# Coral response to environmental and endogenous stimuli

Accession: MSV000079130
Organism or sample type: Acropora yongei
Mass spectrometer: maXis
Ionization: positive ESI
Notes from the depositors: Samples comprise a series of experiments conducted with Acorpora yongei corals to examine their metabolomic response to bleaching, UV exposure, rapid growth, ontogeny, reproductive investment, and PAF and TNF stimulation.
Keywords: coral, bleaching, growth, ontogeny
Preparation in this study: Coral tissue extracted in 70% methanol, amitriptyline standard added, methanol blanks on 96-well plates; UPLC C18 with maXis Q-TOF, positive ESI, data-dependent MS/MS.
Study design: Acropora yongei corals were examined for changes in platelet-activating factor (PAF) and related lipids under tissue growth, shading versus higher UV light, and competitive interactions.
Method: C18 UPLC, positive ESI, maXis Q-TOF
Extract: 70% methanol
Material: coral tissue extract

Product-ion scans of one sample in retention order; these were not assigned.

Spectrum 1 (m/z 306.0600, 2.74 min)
112.0525 18
112.0905 17
129.0995 15
136.0610 100
137.0626 22
146.1254 17
152.0558 29
190.9192 23
197.1230 16
209.1020 18
213.1010 17
222.0538 19
233.9741 18
248.9804 16
260.1952 15
265.9851 20
276.9141 15
304.2947 15

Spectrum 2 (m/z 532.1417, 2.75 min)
112.0506 100
112.0832 12
113.0529 29
116.0672 13
129.0641 13
129.1021 22
134.9955 14
136.0612 12
225.0888 20
225.1515 17
247.0714 13
280.0921 13
309.1635 12
341.4071 13
364.2025 14
384.8792 14
448.1070 13
507.6625 13

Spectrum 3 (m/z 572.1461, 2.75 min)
129.1015 18
135.0295 16
145.0495 18
152.0558 100
153.0605 12
161.0548 12
202.0654 13
271.1454 14
299.1472 14
327.1483 14
332.0614 14
346.0080 15
371.8572 12
434.9765 12
436.1353 15
455.2719 13
472.1950 12
537.9744 12

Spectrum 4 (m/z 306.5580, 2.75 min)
112.0513 75
127.0500 100
136.0620 74
152.0580 39
154.9397 44
204.0534 45
205.1037 37
212.9584 43
214.1217 39
215.9836 44
240.9628 43
247.9728 87
251.0413 38
265.9853 65
267.9890 37
283.9891 49
290.2071 38
298.1808 56

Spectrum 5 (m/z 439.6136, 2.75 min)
98.0963 17
128.0734 18
129.1027 21
136.0611 100
137.0636 34
152.0574 46
185.0852 17
187.0996 16
255.1190 18
263.0889 17
311.2034 17
327.9011 19
332.0732 25
343.6797 18
354.1064 20
357.1500 20
367.2091 17
375.8938 18

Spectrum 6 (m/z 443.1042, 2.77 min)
112.0482 13
116.0715 14
136.0600 60
137.0649 13
143.0788 13
152.0561 100
157.1365 16
212.0997 14
247.0590 12
281.6865 15
305.0533 16
317.0374 14
320.8795 13
372.1720 13
391.1632 15
400.2390 15
411.2644 12
429.0037 12

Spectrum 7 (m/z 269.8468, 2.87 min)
99.0915 24
110.0693 100
112.0853 57
141.0461 20
157.1054 61
167.0539 23
174.1420 21
203.8858 21
204.1360 19
205.1495 23
209.0732 19
211.0924 20
221.9174 22
225.1648 45
232.0723 21
241.9062 21
242.1962 39
252.1483 31

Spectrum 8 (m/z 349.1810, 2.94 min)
116.9889 12
123.0297 11
129.1015 12
152.0101 12
159.0923 12
183.1115 12
194.0946 12
195.9650 11
205.1353 15
218.1594 13
232.9523 11
241.0279 13
247.0998 11
253.1617 13
260.1567 13
305.1667 14
318.1335 17
349.1835 100

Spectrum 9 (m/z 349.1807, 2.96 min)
101.9475 19
120.0795 24
133.0626 13
141.1028 15
147.0916 13
151.9733 13
178.0544 13
191.0980 14
200.0704 13
215.0547 16
215.8785 12
217.0380 15
240.9105 12
272.9279 13
304.2079 16
305.0902 14
337.1771 14
349.1850 100

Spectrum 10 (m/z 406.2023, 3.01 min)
104.1060 33
110.0705 53
129.0997 52
132.1025 32
160.0725 25
235.1047 25
266.1061 23
267.9467 24
273.2049 29
277.1358 26
279.0508 22
279.1771 22
305.8336 30
341.1058 24
381.7078 24
395.1924 24
404.1612 26
404.2283 100

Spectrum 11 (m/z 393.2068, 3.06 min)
97.0271 9
183.1465 10
195.1108 9
203.9087 10
210.9248 9
219.1453 10
227.0970 10
240.0896 10
268.1750 10
272.0364 10
272.1724 10
277.1857 9
280.9291 10
288.0181 9
296.2050 9
311.0880 9
314.1316 9
393.2103 100

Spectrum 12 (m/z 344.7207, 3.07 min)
130.0820 13
130.1041 11
141.0604 11
155.0481 11
169.0960 11
169.1633 12
176.0261 10
187.0672 10
199.0332 12
201.1388 11
257.0333 13
264.0779 11
264.9194 11
275.1384 13
281.1531 12
316.1241 11
343.1300 100
343.2154 17

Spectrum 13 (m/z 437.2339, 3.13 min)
103.0577 14
110.0730 14
129.0995 20
130.0994 25
132.0772 15
181.1346 14
200.1858 13
225.1008 14
255.1508 15
264.1035 17
266.1580 14
269.1142 13
278.9842 15
280.0789 15
281.9270 15
292.3061 15
316.8885 14
437.2361 100

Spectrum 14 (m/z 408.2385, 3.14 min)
116.0747 17
144.0971 17
157.1091 17
172.0981 22
218.1593 18
243.1409 17
295.1746 18
312.2189 16
315.1871 17
316.2122 18
336.7083 16
343.2013 18
346.0894 21
360.2111 20
385.8598 16
399.7391 42
406.1909 16
408.2431 100

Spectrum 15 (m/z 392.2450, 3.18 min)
113.0851 9
157.1042 8
189.0731 7
197.1257 8
215.1520 8
243.1309 14
255.1424 18
287.1878 8
298.2028 8
320.7171 11
326.6964 14
343.7175 50
348.8497 8
363.2216 8
373.2943 10
386.2490 8
386.3177 8
392.2442 100

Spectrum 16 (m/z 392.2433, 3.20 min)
101.0733 28
149.0205 13
172.0956 14
271.1767 15
272.1771 15
278.1406 16
279.1462 17
281.1691 15
306.1964 16
306.6981 15
314.1891 15
334.7077 20
335.2084 15
343.7170 32
344.2207 26
364.7536 15
376.7665 20
392.2450 100

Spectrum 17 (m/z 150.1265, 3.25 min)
88.9514 6
94.0662 5
104.0453 5
105.0676 4
106.0657 5
115.0554 4
118.0634 5
120.0809 14
121.0827 5
122.0955 5
134.0964 41
135.1036 100
136.1060 25
150.1273 16

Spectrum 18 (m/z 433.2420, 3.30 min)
120.0808 68
121.0826 11
131.0592 11
169.1335 100
170.1360 26
189.1225 15
197.1288 28
217.1312 69
240.8982 13
245.1269 18
255.1510 13
278.9511 11
283.1415 11
286.1745 17
301.0229 11
308.1708 11
308.9329 11
353.1748 12

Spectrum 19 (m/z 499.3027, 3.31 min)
91.0585 44
104.1116 31
129.1026 40
147.1158 34
221.0999 33
269.0654 40
306.6808 31
332.9369 35
341.9114 33
369.2285 87
390.7071 34
424.7361 37
442.7857 36
455.0472 39
456.5385 39
481.2900 38
491.8298 40
499.2969 100

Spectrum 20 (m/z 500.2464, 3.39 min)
105.0554 19
129.0710 18
171.1102 18
198.1217 17
251.1172 19
285.1342 24
297.1991 19
300.1569 18
345.1685 21
379.2392 18
401.9628 20
416.8816 17
435.3630 18
441.2795 20
448.1454 18
459.8870 20
473.1474 19
500.2491 100

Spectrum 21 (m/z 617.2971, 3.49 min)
130.0632 16
159.0915 43
193.0784 16
329.1278 17
414.7318 21
419.7518 18
425.2572 16
461.7454 16
477.3688 20
482.3779 17
507.7931 16
509.7728 16
529.2882 42
560.1711 16
581.6875 19
608.7947 18
609.2838 16
617.2959 100

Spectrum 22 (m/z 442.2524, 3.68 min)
104.0521 17
104.1049 29
107.9718 14
123.0434 15
124.9999 14
125.0943 14
157.0393 17
173.1336 15
184.0748 100
185.0637 17
189.0922 16
207.0609 15
226.0933 15
250.7704 16
257.1773 24
265.9374 14
271.1226 14
334.8970 13

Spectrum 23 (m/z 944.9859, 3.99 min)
104.1050 71
107.9636 71
129.1185 81
135.0489 52
249.1532 46
294.1877 52
356.1545 54
357.2257 47
431.1421 55
436.7429 52
467.2656 48
494.2384 59
632.7416 62
666.0842 68
697.7573 47
700.3092 46
943.0226 100
943.2977 54

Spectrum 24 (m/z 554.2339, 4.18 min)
137.0603 18
138.0652 11
149.0999 10
151.0752 11
158.9556 10
173.0200 10
193.1283 12
223.1406 12
230.1573 10
249.1858 24
277.1793 100
278.1862 12
279.1807 14
295.1876 22
318.2117 11
351.2160 52
352.2208 21
364.2131 13

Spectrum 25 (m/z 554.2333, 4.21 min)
111.0446 10
125.0579 11
137.0579 21
179.1158 13
203.1763 11
213.1717 11
231.1715 25
257.9085 12
258.0587 12
277.1806 100
278.1816 16
313.0852 11
337.1630 12
351.2163 39
369.2236 12
371.2251 10
415.8668 15
512.8378 12

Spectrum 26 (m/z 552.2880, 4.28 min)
109.0997 19
111.0751 20
117.9579 20
136.1264 20
184.0706 83
199.1538 21
209.0789 20
249.1860 31
249.2285 24
261.0497 20
277.1777 100
305.1492 20
331.3809 20
351.2151 31
364.2079 33
369.2295 23
393.9472 21
480.4957 22

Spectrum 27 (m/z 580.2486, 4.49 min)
111.0457 19
137.0593 36
149.0946 21
171.1154 19
231.0699 24
239.1839 24
241.1948 17
267.1689 36
269.1961 18
276.2025 20
285.1885 19
303.1983 100
336.0198 20
339.8979 20
347.3163 19
377.2346 62
395.2473 38
509.0945 19

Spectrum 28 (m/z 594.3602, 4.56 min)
104.1059 29
132.0992 20
133.1065 9
178.1166 10
215.0928 9
253.0415 10
263.1215 9
411.8785 9
418.9321 9
422.1971 9
467.4377 10
477.2210 9
558.3431 19
559.3543 23
576.3546 100
577.3539 34
578.3701 11
594.3685 19

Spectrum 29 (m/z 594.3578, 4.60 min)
104.1077 42
132.1041 16
155.0729 13
184.0736 16
185.0773 12
253.9129 13
275.1188 14
325.1576 16
365.1254 14
366.1730 13
381.1951 13
398.3878 15
407.2108 13
430.9396 12
558.3406 29
576.3526 100
577.3562 29
594.3599 44

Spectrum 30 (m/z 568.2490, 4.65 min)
137.0578 18
147.1187 8
151.0820 11
179.1118 8
213.1592 9
242.0363 8
249.1847 26
255.1480 9
277.1786 100
278.1828 12
295.1889 9
303.2023 8
351.2137 40
383.2403 19
384.2459 12
389.4535 8
424.0598 10
566.2847 9

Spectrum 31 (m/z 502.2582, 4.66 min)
107.0845 63
121.0971 57
133.9296 59
144.0674 100
179.9957 65
199.0248 54
212.1548 54
251.0511 58
273.1418 53
283.1250 56
285.0806 54
301.1474 54
313.1554 53
342.1067 62
351.6620 61
389.8620 59
399.1430 62
500.4297 60

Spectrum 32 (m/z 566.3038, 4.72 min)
104.1064 7
184.0741 100
185.0767 10
186.0788 4
249.1860 10
258.1082 5
277.1814 20
335.6517 5
338.2563 4
351.2186 11
370.0334 5
443.7582 4

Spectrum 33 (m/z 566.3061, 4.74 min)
106.0484 13
184.0734 43
185.0530 10
199.1456 9
231.1693 13
249.1848 19
277.1797 100
278.1849 12
300.0640 11
318.2118 9
351.2146 32
364.2123 13
381.8638 12
387.0928 9
431.1771 18
441.8401 10
443.1546 9
518.2192 9

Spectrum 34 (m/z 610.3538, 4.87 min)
104.1065 19
132.0998 18
133.0833 17
149.1019 18
197.1174 17
200.9498 17
270.0720 22
294.0853 17
326.8504 18
363.1783 17
482.0853 17
506.3190 20
507.2673 17
509.3058 19
515.0753 17
524.2856 100
525.2894 29
526.3117 19

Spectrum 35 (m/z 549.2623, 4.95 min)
127.0395 11
129.0686 10
158.9629 11
179.0621 11
180.0675 11
195.0660 10
246.9995 11
304.1937 11
405.9301 10
407.8329 11
409.8046 11
411.3975 12
455.0468 14
455.7178 15
468.8882 10
515.3004 15
519.6691 10
549.2670 100

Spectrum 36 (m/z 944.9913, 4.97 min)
197.1200 62
213.1651 59
227.1238 60
229.1708 90
249.1090 75
263.1084 99
344.1965 62
445.2722 63
549.2731 63
600.8495 66
683.0732 74
729.3857 62
734.2795 84
735.8496 63
757.0927 68
820.3768 63
831.7650 73
944.9934 100

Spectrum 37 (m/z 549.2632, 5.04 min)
117.9596 13
127.0329 12
129.0506 12
181.0759 13
184.0702 41
185.0366 13
237.1047 12
278.0279 12
312.1159 12
324.8562 14
337.0676 13
341.1685 13
347.8840 13
385.1998 14
406.2955 12
496.7722 13
547.2598 34
549.2620 100

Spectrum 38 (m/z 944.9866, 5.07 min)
162.0618 49
200.0593 45
244.1089 48
251.0699 53
322.1680 48
343.1859 44
373.0906 62
391.6913 57
441.1917 55
470.1868 53
499.2327 54
546.2507 44
581.2941 49
738.0545 52
748.7657 44
844.3482 71
887.0964 57
944.9854 100

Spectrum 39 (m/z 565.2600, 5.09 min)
123.1224 6
159.0007 5
203.0598 6
259.0827 10
277.1090 7
319.9749 6
331.0972 6
349.1992 5
403.2046 5
409.1386 6
439.1560 100
439.2292 7
440.1614 33
441.1608 14
454.9793 6
521.2382 6
563.2322 7
565.2607 9

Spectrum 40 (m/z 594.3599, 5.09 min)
104.1057 31
104.1232 11
120.0830 9
132.1014 20
149.1334 9
178.1112 9
186.0179 8
235.1323 13
243.0404 8
259.2088 8
305.2110 39
306.2131 8
351.2700 8
379.2502 20
411.2666 18
443.2423 9
577.3655 8
594.3632 100

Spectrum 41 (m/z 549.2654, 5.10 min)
107.9677 8
127.0755 8
185.0430 7
193.0978 8
245.0581 7
259.0985 8
267.0843 8
295.1509 7
298.0574 7
340.0850 9
358.1225 11
368.0527 8
369.9413 7
378.2670 7
387.2080 7
534.3408 10
547.2483 45
549.2662 100

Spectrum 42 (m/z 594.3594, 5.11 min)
104.1048 43
105.1146 15
167.1144 18
184.0719 29
269.9313 14
275.0297 18
305.2128 53
323.1548 14
332.1931 15
354.1219 15
372.8678 17
381.1563 14
413.2287 15
416.2197 20
418.2603 14
472.0054 17
576.3626 17
594.3606 100

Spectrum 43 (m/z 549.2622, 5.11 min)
104.1081 52
121.1015 16
132.0987 32
159.0936 19
193.1227 15
225.0772 16
347.8693 15
357.6698 17
358.1245 15
359.1295 22
363.1670 15
371.0074 15
377.1108 17
464.9198 16
494.1854 15
534.3450 33
547.2593 77
549.2657 100

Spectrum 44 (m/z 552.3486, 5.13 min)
104.1067 70
132.1015 34
169.0876 8
178.1072 15
184.0765 13
252.1404 10
282.1282 6
283.1285 7
327.1527 7
334.9594 7
355.0553 6
361.2093 18
368.8554 7
369.7657 7
534.3423 70
535.3438 26
550.2705 7
552.3517 100

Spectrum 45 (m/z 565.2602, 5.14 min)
104.1091 8
110.0728 4
185.0404 8
201.0826 4
221.0499 4
223.0873 4
277.0994 4
305.0941 5
313.0465 4
413.1469 4
429.1658 7
439.1576 100
440.1622 18
441.1696 64
442.1737 10
522.3159 6
547.2554 5
565.2612 9

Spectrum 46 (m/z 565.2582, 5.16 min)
125.0179 6
157.0445 11
185.0423 7
203.0588 6
315.1345 6
331.1097 6
357.1138 7
358.1209 16
385.2198 6
387.1287 9
411.1664 6
439.1573 100
440.1694 18
441.1721 79
442.1755 13
443.1932 6
467.5328 7
547.2477 8

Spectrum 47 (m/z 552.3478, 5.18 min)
95.0107 12
104.1064 82
125.0000 14
132.1026 20
133.1063 13
184.0740 86
185.0737 15
250.0935 12
267.0520 12
304.0034 14
305.1322 13
422.1875 17
433.1322 21
534.3428 77
536.3367 16
550.2732 18
550.3278 14
552.3549 100

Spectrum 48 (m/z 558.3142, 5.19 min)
98.9835 9
104.1065 34
140.0814 9
161.0172 11
184.0727 100
185.0770 9
197.0421 11
200.0510 9
225.1429 9
240.9416 12
316.0571 11
331.2074 10
345.1207 13
350.3943 14
356.9213 12
363.0988 9
437.0218 9
540.2867 15

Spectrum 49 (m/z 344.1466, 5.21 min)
131.0010 19
135.1120 21
138.0301 24
147.0319 24
156.0344 100
158.9944 30
182.0302 23
182.0930 25
219.0199 20
228.0575 46
231.0126 22
237.0604 23
262.1175 22
263.1222 63
293.0525 33
307.1552 20
311.0679 27
344.1491 28

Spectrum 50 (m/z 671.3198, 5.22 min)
129.0553 4
133.0627 4
133.0834 4
133.1040 4
152.1476 4
234.1600 4
249.1376 4
250.1753 4
261.1690 4
344.1527 11
344.6587 4
407.2109 4
444.3704 4
445.8735 4
506.7535 4
509.2747 9
626.2159 4
671.3253 100

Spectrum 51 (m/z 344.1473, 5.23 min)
131.0011 36
135.1177 45
141.0272 21
147.0308 29
149.0128 23
156.0356 100
157.0396 25
181.0839 20
182.0953 35
182.9966 27
189.0138 20
228.0549 71
237.0595 48
263.1209 83
289.1521 26
293.0547 47
311.0617 23
344.1486 42

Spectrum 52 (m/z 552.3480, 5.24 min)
104.1065 67
104.1273 18
119.0819 19
132.1019 67
184.0723 82
185.0745 21
234.1385 19
326.0589 19
350.0253 18
371.2246 19
416.9506 18
420.8527 17
422.1879 24
534.3400 100
535.3577 40
536.3572 29
550.3425 50
552.3483 74

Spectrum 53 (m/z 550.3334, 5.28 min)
98.0649 16
104.1062 95
132.0988 32
134.0677 19
143.0814 20
184.0728 50
188.0647 16
279.1190 22
284.8822 18
312.1348 18
345.1796 16
346.0305 16
355.1599 17
409.1849 18
416.9547 18
445.2012 19
450.0939 18
550.3386 100

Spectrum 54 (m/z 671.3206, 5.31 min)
141.0697 10
145.0472 8
149.1334 10
159.1161 8
229.0625 9
229.1920 11
297.1907 10
311.1896 8
319.0534 9
344.6509 8
414.6820 8
437.1585 10
501.2354 9
526.4146 8
529.1121 9
558.9093 9
651.4041 9
671.3201 100

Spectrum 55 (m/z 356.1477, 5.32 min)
131.0032 25
147.0306 54
156.0347 100
158.9950 36
170.9986 19
191.0226 25
194.0946 20
219.0520 38
228.0569 72
237.0614 36
261.0271 22
275.0381 19
275.1230 94
293.0555 40
311.0615 46
313.1457 18
314.1510 23
356.1464 49

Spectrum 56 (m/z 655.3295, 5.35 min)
97.0305 52
99.0453 43
107.0862 36
115.0387 39
119.0860 33
127.0387 62
133.0997 61
145.0490 53
147.1161 61
155.0691 39
161.1327 64
173.1317 50
215.1769 65
229.1957 63
257.1885 41
331.2263 100
332.2316 38
493.2856 43

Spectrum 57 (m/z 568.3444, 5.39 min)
104.1047 15
173.1337 14
184.0338 16
184.0765 53
259.0731 16
261.1786 16
268.1263 14
337.1335 14
342.9465 15
361.1976 18
362.1854 16
415.1567 18
433.3683 14
441.1752 100
442.1761 38
442.2452 21
479.1491 14
566.2452 17

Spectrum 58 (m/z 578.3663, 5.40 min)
67.8879 5
104.1066 38
132.1006 21
144.0973 5
178.0993 6
184.0731 34
184.1418 6
186.0913 4
234.1299 4
389.2071 4
452.2415 4
452.9951 4
454.1582 4
543.3245 4
560.3587 46
561.3564 22
562.3647 6
578.3674 100

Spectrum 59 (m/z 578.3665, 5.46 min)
104.1075 42
105.1101 9
132.1020 29
178.1062 6
184.0729 36
252.2543 5
306.1485 6
352.0956 5
388.0258 7
448.2116 7
449.2065 6
476.5005 6
522.1962 6
560.3580 52
561.3584 28
562.3602 10
576.3546 37
578.3682 100

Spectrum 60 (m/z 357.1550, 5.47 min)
131.0034 24
147.0312 18
156.0345 100
158.9976 18
185.0082 19
194.0971 20
195.1026 21
219.0165 21
219.0513 15
228.0583 22
237.0647 23
275.0431 24
276.1281 52
293.0522 47
294.0616 17
311.0652 23
331.1532 15
355.1792 17

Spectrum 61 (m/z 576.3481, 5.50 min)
104.1072 58
105.1098 10
132.1019 33
133.1065 6
161.1310 6
184.0725 61
185.0803 5
247.0878 5
252.1499 5
266.0534 6
306.9324 5
316.6733 6
322.9191 5
333.9696 5
421.1761 6
560.3500 13
561.3583 8
576.3539 100

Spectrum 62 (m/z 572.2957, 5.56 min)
107.0846 14
119.0877 14
131.0850 12
133.1013 12
145.0998 25
173.0211 25
173.1278 13
183.1143 16
185.1329 11
187.1498 18
211.1486 12
269.2247 14
289.1513 17
293.0479 19
313.2552 24
350.1745 12
387.2893 100
388.2895 41

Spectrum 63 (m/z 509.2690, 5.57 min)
144.0735 5
147.0314 6
161.1309 5
176.1239 5
185.0451 5
193.1283 5
207.0487 6
227.0551 5
263.1165 6
282.0979 5
289.1508 5
290.1534 6
293.1355 5
321.0511 5
327.1129 5
395.2284 5
507.2241 5
509.2729 100

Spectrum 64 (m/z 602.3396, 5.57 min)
104.1066 48
173.0918 12
184.0727 100
185.0743 18
199.1369 12
237.1472 13
241.9683 19
274.0274 12
312.1163 22
318.1053 12
340.1733 13
388.8607 12
395.2011 15
396.2155 13
476.2323 31
568.3347 14
583.3896 16
583.4308 17

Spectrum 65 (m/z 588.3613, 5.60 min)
104.1091 18
109.1040 9
124.9956 8
133.0994 9
135.1183 9
145.0976 13
184.0726 100
185.0751 36
195.8231 8
272.1462 8
294.2253 10
306.1829 8
335.2215 8
387.2929 22
438.9208 9
466.8929 8
518.8899 8
588.3639 20

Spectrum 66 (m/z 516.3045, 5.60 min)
104.1071 69
121.1027 18
130.0723 15
147.0749 14
159.1162 14
168.0831 21
181.0242 15
184.0713 100
184.0986 13
185.0739 14
199.0501 13
202.1365 13
259.1050 13
298.0335 13
319.0892 16
331.1421 13
391.1323 15
469.1820 13

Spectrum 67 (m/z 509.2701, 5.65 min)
104.1049 12
130.0360 11
132.0995 10
133.0672 10
178.1075 10
179.1475 12
233.0465 10
239.0546 10
244.0871 10
289.1100 12
335.2272 12
342.9500 11
349.1286 12
353.0739 12
362.0337 12
504.8510 15
507.2686 12
509.2715 100

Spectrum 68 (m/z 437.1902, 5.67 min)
103.0234 9
133.1028 7
165.0241 9
198.0572 9
210.1595 7
241.0681 7
253.0794 9
254.0079 8
267.0843 12
277.0697 7
277.1326 8
288.0822 8
303.1224 8
335.1905 9
349.1768 9
365.1909 7
397.0779 7
437.1914 100

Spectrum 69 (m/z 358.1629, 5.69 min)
110.0121 54
144.0303 29
153.0424 32
156.0347 67
158.0310 28
177.0441 28
185.0366 27
193.0369 28
217.0615 32
221.0999 34
228.0522 69
231.0880 27
261.0415 35
277.1366 100
278.1440 51
293.0572 35
311.0682 48
358.1665 30

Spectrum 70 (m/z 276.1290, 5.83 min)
91.0547 34
99.9856 27
104.0116 31
109.0208 20
112.9884 22
118.0288 32
120.0242 24
125.0133 20
131.0015 100
134.0217 19
140.9858 34
147.0281 34
149.0123 36
156.0344 92
158.9945 29
165.0430 29
184.0746 32
203.0204 20

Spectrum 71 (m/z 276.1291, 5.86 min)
91.0524 12
105.0713 18
109.0228 13
110.9753 18
112.9905 15
124.9910 16
131.0018 100
132.0051 16
138.0243 12
147.0273 30
149.0128 45
156.0346 59
158.9956 16
161.0650 13
191.0199 22
195.1151 15
195.9093 12
203.0200 16

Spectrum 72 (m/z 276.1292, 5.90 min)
92.1002 29
93.0710 23
98.9755 25
105.0696 52
106.0757 22
109.0145 24
119.0833 39
131.0015 100
149.0147 49
156.0356 62
169.0830 23
183.0306 22
191.0182 24
211.0750 27
217.0362 40
227.0259 33
235.0991 45
253.1119 41

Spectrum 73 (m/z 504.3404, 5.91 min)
98.9814 17
104.1066 100
115.0682 14
125.0010 29
164.1611 19
166.0575 26
173.0129 14
184.0736 51
185.0799 15
195.0087 15
206.0969 15
290.1802 17
313.0847 19
336.8592 14
389.1154 14
449.2918 14
499.2679 14
504.3418 35

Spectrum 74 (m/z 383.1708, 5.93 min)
91.0546 23
131.0009 24
133.0993 28
147.0262 22
150.0291 20
156.0347 23
191.0511 23
221.1195 24
223.9140 23
228.0593 100
229.0534 24
237.0595 35
259.1304 25
293.0518 31
302.1484 90
321.0400 25
327.1665 32
383.1728 77
